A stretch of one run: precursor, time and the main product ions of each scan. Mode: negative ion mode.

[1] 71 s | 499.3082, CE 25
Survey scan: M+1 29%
pk 124.0064 1 / pk 499.3044 100

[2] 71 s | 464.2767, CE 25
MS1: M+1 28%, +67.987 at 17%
pk 81.9272 3 / pk 89.0233 100 / pk 117.9478 4 / pk 128.9584 4 / pk 173.1469 4 / pk 189.0699 14 / pk 242.1183 5 / pk 422.0780 3

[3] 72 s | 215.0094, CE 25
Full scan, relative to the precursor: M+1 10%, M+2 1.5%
pk 214.9610 1 / pk 214.9704 1 / pk 215.0094 100 / pk 215.0486 1 / pk 215.0585 1 / pk 215.1275 1

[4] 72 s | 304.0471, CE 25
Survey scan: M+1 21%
pk 79.9385 42 / pk 99.9248 20 / pk 108.9414 100 / pk 148.0223 20 / pk 215.9722 21 / pk 252.0490 15 / pk 268.0259 39 / pk 285.3035 11 / pk 301.2145 17 / pk 304.0464 81

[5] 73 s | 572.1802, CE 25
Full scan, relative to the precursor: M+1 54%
pk 115.9192 72 / pk 124.0061 78 / pk 158.9749 88 / pk 167.1159 58 / pk 301.2112 100 / pk 312.2062 58 / pk 522.6224 53

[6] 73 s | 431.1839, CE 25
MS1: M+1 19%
pk 77.0150 37 / pk 89.0232 86 / pk 135.0300 68 / pk 229.2881 42 / pk 284.1611 50 / pk 301.2344 70 / pk 355.1667 99 / pk 360.7888 42 / pk 385.1772 100 / pk 385.2385 62

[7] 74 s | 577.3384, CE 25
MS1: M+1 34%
pk 75.2618 6 / pk 87.6528 6 / pk 89.0233 100 / pk 92.6076 6 / pk 98.2637 8 / pk 134.6284 6 / pk 226.8524 14 / pk 301.2136 12

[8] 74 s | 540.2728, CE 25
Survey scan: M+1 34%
pk 121.1014 10 / pk 135.1169 11 / pk 153.0904 13 / pk 176.1931 12 / pk 193.1232 10 / pk 196.0368 21 / pk 214.0487 30 / pk 281.2275 47 / pk 299.2380 16 / pk 325.2151 12 / pk 343.2281 100 / pk 397.4495 11 / pk 480.3069 18 / pk 494.3537 11

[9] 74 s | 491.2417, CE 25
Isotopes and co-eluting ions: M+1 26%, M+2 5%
pk 407.2803 100 / pk 491.2420 56

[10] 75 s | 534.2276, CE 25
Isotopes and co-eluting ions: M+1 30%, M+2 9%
pk 115.9197 100 / pk 134.1185 9 / pk 158.9744 86 / pk 249.1863 18 / pk 257.2000 10 / pk 337.2386 16 / pk 426.3089 14 / pk 474.2610 18 / pk 488.3095 84

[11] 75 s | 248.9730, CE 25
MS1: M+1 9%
pk 112.9846 1 / pk 151.0254 1 / pk 163.0612 1 / pk 248.9729 100

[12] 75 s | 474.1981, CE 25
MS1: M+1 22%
pk 89.0234 14 / pk 111.0806 100 / pk 155.1070 26 / pk 168.0662 53 / pk 187.9988 14 / pk 198.0768 48 / pk 249.1871 25 / pk 368.2958 15 / pk 466.2634 15

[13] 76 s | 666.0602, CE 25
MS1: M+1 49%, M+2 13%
pk 166.5097 1 / pk 666.0600 100

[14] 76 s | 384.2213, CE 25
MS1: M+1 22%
pk 96.0535 1 / pk 146.1922 1 / pk 301.2190 1 / pk 384.2215 100

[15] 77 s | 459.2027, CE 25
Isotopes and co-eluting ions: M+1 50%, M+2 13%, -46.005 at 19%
pk 80.9635 56 / pk 89.0233 74 / pk 124.0067 58 / pk 301.2274 100 / pk 404.0193 51

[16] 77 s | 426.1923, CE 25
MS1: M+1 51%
pk 80.0947 3 / pk 91.1286 3 / pk 110.9319 3 / pk 171.8940 3 / pk 248.0968 6 / pk 301.2179 4 / pk 397.1520 6 / pk 408.2809 7 / pk 426.1909 100

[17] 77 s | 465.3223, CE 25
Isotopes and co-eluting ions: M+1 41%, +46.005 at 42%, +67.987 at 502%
pk 89.0233 11 / pk 226.9365 8 / pk 226.9601 6 / pk 242.0896 4 / pk 301.2321 8 / pk 465.3207 100

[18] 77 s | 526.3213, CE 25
pk 140.0538 53 / pk 252.1787 63 / pk 511.2711 78 / pk 526.3190 100

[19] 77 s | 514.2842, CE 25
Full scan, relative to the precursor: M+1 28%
pk 115.9196 1 / pk 227.1242 1 / pk 514.2841 100

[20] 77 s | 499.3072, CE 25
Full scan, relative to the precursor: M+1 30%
pk 124.8344 1 / pk 499.3060 100

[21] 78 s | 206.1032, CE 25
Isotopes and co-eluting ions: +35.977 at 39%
pk 146.0817 100 / pk 162.0188 45 / pk 162.9823 43

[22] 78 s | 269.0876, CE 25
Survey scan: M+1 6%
pk 89.0233 100

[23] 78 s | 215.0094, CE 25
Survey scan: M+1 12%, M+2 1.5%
pk 214.9607 1 / pk 215.0093 100 / pk 215.0484 1 / pk 215.0584 1 / pk 215.1276 1

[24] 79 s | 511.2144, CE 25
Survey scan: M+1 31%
pk 76.9896 2 / pk 112.0313 1 / pk 115.0201 2 / pk 115.9197 2 / pk 158.9737 2 / pk 283.9812 2 / pk 301.2277 4 / pk 377.1438 2 / pk 414.7046 1 / pk 511.2139 100

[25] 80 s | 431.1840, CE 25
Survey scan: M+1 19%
pk 89.0232 67 / pk 153.1893 72 / pk 229.7574 100 / pk 240.1247 56 / pk 329.3591 55

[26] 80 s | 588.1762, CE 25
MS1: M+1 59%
pk 115.9195 79 / pk 121.0645 14 / pk 158.9745 100 / pk 301.2123 23 / pk 302.2195 38 / pk 303.2240 24 / pk 528.3003 41 / pk 569.2308 20

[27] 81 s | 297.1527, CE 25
pk 128.9586 6 / pk 133.9206 3 / pk 144.8953 3 / pk 146.9003 3 / pk 181.9510 3 / pk 189.0558 4 / pk 213.1486 3 / pk 253.1232 11 / pk 253.2158 3 / pk 297.1530 100

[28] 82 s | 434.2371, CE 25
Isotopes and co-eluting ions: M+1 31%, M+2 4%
pk 124.0061 1 / pk 126.0021 1 / pk 226.7880 1 / pk 301.2093 1 / pk 434.2367 100

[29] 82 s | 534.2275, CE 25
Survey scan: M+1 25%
pk 110.9271 18 / pk 115.9199 81 / pk 144.8867 26 / pk 158.9748 46 / pk 193.9296 19 / pk 227.7828 43 / pk 249.1849 100 / pk 301.2268 24 / pk 474.2643 65 / pk 488.3115 20

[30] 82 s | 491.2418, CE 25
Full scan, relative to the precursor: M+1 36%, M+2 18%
pk 158.9749 7 / pk 168.0386 4 / pk 226.8788 11 / pk 249.7645 4 / pk 301.2361 7 / pk 394.1393 6 / pk 407.2796 100 / pk 491.2415 56

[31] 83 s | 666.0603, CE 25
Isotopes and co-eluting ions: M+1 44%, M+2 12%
pk 166.5098 1 / pk 636.0638 1 / pk 666.0599 100

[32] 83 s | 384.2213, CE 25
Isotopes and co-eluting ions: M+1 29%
pk 96.0535 1 / pk 96.0595 1 / pk 110.9259 1 / pk 119.9527 1 / pk 230.1595 1 / pk 384.2214 100

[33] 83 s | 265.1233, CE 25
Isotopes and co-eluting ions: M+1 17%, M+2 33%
pk 96.9590 5 / pk 112.9849 2 / pk 124.0067 2 / pk 221.1524 1 / pk 247.1135 2 / pk 265.1230 100

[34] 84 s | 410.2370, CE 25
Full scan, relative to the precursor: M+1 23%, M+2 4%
pk 410.2372 100

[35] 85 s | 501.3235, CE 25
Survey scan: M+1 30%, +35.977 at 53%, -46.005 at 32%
pk 163.0554 2 / pk 226.7534 9 / pk 277.1233 4 / pk 290.8680 2 / pk 301.2202 5 / pk 501.3223 100

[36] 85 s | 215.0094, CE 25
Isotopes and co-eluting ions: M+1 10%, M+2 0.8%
pk 214.9610 1 / pk 215.0093 100 / pk 215.0482 1 / pk 215.0584 1 / pk 215.1279 1 / pk 215.1651 1

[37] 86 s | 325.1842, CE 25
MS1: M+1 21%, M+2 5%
pk 281.2263 1 / pk 325.1839 100

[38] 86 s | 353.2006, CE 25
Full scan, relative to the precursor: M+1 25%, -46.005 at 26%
pk 92.8588 4 / pk 103.8684 4 / pk 228.0486 9 / pk 301.2100 6 / pk 343.0998 4 / pk 353.1971 100

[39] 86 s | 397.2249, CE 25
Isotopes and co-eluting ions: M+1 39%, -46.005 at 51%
pk 75.9374 3 / pk 313.2380 13 / pk 397.2245 100

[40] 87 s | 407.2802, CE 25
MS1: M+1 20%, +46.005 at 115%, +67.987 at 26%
pk 99.9243 1 / pk 162.9225 1 / pk 192.1109 1 / pk 228.0951 1 / pk 228.1179 1 / pk 301.2233 1 / pk 407.2802 100

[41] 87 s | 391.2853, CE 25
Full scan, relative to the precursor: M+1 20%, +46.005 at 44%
pk 255.2337 3 / pk 391.2856 100

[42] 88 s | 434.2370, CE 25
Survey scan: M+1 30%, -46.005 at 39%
pk 79.9558 1 / pk 124.0062 1 / pk 226.7913 2 / pk 301.2139 1 / pk 310.7550 1 / pk 364.0729 1 / pk 434.2370 100

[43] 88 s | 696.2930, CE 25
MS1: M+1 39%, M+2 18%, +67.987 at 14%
pk 128.9587 100 / pk 242.0811 4 / pk 283.2435 17 / pk 301.2292 5 / pk 327.2327 61 / pk 552.3098 62 / pk 612.3234 3

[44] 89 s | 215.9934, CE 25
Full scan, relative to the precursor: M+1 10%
pk 89.0235 1 / pk 104.0343 2 / pk 115.0198 1 / pk 144.0079 2 / pk 148.0431 1 / pk 215.9930 100

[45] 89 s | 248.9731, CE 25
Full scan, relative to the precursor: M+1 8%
pk 118.0497 1 / pk 248.9730 100

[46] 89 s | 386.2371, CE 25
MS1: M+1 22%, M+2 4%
pk 386.2372 100 / pk 386.3560 1

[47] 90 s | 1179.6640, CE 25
pk 242.0798 4 / pk 283.2430 20 / pk 327.2328 69 / pk 552.3098 100 / pk 612.3311 5

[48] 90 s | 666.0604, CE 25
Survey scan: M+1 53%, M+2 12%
pk 99.0074 1 / pk 168.0409 1 / pk 301.2204 1 / pk 435.1620 1 / pk 474.1246 1 / pk 499.9843 1 / pk 636.0597 1 / pk 666.0605 100

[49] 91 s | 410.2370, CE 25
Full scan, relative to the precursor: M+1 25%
pk 410.2371 100 / pk 410.3669 1

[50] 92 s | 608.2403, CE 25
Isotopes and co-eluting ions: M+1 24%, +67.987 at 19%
pk 89.0234 11 / pk 196.0373 6 / pk 214.0482 9 / pk 228.7543 4 / pk 228.7774 3 / pk 229.1947 5 / pk 279.2332 6 / pk 283.2430 44 / pk 301.2138 3 / pk 327.2329 100 / pk 524.2787 48

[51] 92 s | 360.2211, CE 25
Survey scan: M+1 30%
pk 90.0536 2 / pk 110.9313 2 / pk 118.9280 2 / pk 301.2092 2 / pk 360.2213 100

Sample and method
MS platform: Thermo Q Exactive Plus Orbitrap
Run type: pooled QC
Method: negative mode, reversed phase C18
This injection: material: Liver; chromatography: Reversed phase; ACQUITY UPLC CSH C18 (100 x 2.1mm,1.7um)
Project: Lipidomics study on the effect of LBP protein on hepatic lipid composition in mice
